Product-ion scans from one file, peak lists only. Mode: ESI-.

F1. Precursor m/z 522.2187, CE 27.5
61.988 100

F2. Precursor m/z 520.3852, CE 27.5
61.988 100
225.930 11
242.119 13
410.456 15

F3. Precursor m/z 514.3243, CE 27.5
61.988 100

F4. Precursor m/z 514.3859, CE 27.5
61.988 100

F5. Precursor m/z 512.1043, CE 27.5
61.988 100
65.003 8
107.014 12
123.045 4
125.024 12
150.032 7
151.004 44
151.039 7
152.012 7
178.998 5
285.041 25
303.051 16
449.108 27
450.111 3

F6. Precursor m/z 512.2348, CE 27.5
61.988 100
218.070 4

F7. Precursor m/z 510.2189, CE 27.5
61.988 100

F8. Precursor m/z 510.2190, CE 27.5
61.988 100

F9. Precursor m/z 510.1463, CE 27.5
61.988 100

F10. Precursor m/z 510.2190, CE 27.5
61.988 100

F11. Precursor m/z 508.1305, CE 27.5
61.988 100

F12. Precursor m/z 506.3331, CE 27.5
61.988 100
98.206 8

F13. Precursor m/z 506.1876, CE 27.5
61.988 100

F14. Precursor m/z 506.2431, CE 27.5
60.002 36
61.988 100
96.960 65
109.108 43
343.787 42
356.179 42
441.534 42

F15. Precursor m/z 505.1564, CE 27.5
59.014 3
60.993 16
61.988 3
88.988 100
89.024 7

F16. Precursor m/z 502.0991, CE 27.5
61.988 100

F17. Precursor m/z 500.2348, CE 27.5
61.988 100

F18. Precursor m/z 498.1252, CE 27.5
61.988 100

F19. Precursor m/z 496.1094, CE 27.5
61.988 100
125.025 3
151.003 7
152.011 21
178.998 21
259.060 6
269.046 14
287.056 4
433.114 36

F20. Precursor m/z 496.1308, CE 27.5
61.988 100

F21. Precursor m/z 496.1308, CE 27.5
61.988 100

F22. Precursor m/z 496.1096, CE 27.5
61.988 100
151.004 7
152.011 18
178.999 22
259.061 6
269.045 14
287.057 4
433.114 38

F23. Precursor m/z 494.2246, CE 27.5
61.988 100
127.040 4
155.035 3

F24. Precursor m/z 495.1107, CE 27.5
61.988 100

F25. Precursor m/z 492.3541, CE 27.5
56.674 11
59.014 21
61.988 79
69.377 100
95.235 14
98.199 28
148.476 14
194.485 12
201.566 12
213.571 12
254.925 14
307.639 13

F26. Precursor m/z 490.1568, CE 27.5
59.014 4
61.988 100
123.045 4
153.056 4

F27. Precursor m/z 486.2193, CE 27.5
61.988 100
193.066 44

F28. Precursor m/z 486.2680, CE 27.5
88.040 56
337.217 100
338.220 10
486.270 13

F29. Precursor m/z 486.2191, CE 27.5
61.988 100

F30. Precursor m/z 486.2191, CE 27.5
61.988 100

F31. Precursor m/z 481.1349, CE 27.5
71.014 22
85.029 18
111.009 17
123.009 98
123.045 23
124.017 89
125.024 86
138.032 31
139.004 55
139.040 28
149.996 54
152.011 18
153.019 59
154.027 49
167.035 69
168.006 100
168.043 18
169.051 29
197.046 25
311.077 93
341.087 56
481.140 75

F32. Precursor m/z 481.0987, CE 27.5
71.014 10
85.029 11
111.009 9
123.009 43
123.045 13
124.017 49
125.025 67
137.025 9
138.033 10
139.004 16
139.040 10
149.996 53
151.003 9
153.020 28
154.027 17
167.035 41
168.006 100
169.014 15
169.051 11
197.046 10
311.077 39
341.087 21

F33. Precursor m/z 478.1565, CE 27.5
61.988 100

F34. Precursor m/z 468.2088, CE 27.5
59.014 5
61.988 100

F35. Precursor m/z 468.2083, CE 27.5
59.014 7
61.988 100

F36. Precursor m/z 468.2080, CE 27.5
61.988 100
96.960 4
242.960 5

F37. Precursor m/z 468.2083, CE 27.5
59.014 5
61.988 100

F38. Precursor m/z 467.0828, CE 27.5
71.013 4
85.029 2
107.014 7
108.022 29
109.030 14
123.009 12
123.045 9
125.024 34
139.003 4
140.011 3
151.004 8
152.012 37
153.019 10
153.056 8
168.005 4
169.014 45
193.985 5
313.056 14
315.072 15
423.094 25
424.094 2
467.079 100

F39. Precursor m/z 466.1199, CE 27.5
61.988 100

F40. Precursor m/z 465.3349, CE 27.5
59.014 100
79.059 71
132.047 83
228.997 63
274.736 74
440.258 86
450.138 71

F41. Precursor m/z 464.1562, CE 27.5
61.988 100

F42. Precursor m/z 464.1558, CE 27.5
61.988 100

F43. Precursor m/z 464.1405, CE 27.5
61.988 100

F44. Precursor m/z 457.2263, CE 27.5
99.926 6
100.934 4
115.921 100
116.921 5
116.929 7
172.955 5
457.226 4

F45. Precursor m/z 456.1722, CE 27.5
61.988 100

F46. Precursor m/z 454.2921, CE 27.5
61.988 100

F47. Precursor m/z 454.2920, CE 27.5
61.988 100

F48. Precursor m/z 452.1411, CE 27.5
61.988 100
125.024 4
169.014 4
289.071 4
290.075 7

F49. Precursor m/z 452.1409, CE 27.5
61.988 100
125.024 4
169.014 4
290.076 4
313.055 4

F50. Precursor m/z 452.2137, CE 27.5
61.988 100
96.960 13
109.030 4
125.025 4
135.045 4
137.024 7
179.035 4

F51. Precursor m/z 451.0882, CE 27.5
59.014 72
61.988 8
71.014 12
85.029 6
89.024 7
101.024 9
108.022 38
109.030 51
113.024 6
123.009 5
125.024 7
137.025 9
152.011 50
153.019 62
169.014 7
297.061 10
313.057 5
315.072 12
349.186 5
391.237 6
407.098 17
451.086 100

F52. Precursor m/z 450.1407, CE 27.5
59.014 4
61.988 100

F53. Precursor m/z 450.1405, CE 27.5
61.988 100
341.066 4

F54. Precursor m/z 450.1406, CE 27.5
61.988 100

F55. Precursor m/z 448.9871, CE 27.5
61.988 100
161.990 6
164.964 41
206.974 21
304.999 5
305.999 10
306.974 41
307.974 6

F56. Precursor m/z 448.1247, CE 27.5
61.988 100

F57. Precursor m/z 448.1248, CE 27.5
61.988 100

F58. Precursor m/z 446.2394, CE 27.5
59.014 15
61.988 22
78.959 56
96.970 6
145.029 4
152.996 100
211.134 12

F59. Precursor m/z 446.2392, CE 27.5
59.014 22
61.988 30
62.964 3
78.959 100
96.970 6
149.001 30
152.996 44
158.925 3
179.011 5
211.134 12
431.102 5

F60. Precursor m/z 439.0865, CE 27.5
78.959 50
96.960 21
96.970 100

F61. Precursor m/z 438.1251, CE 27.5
61.988 100

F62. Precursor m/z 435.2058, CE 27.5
80.965 100
435.205 26

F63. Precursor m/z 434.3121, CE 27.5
50.207 3
61.988 100
64.845 3
69.575 22
96.960 5
98.206 5
164.702 3
288.443 4

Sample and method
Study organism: Saraca dives
MS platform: Q Exactive
Study: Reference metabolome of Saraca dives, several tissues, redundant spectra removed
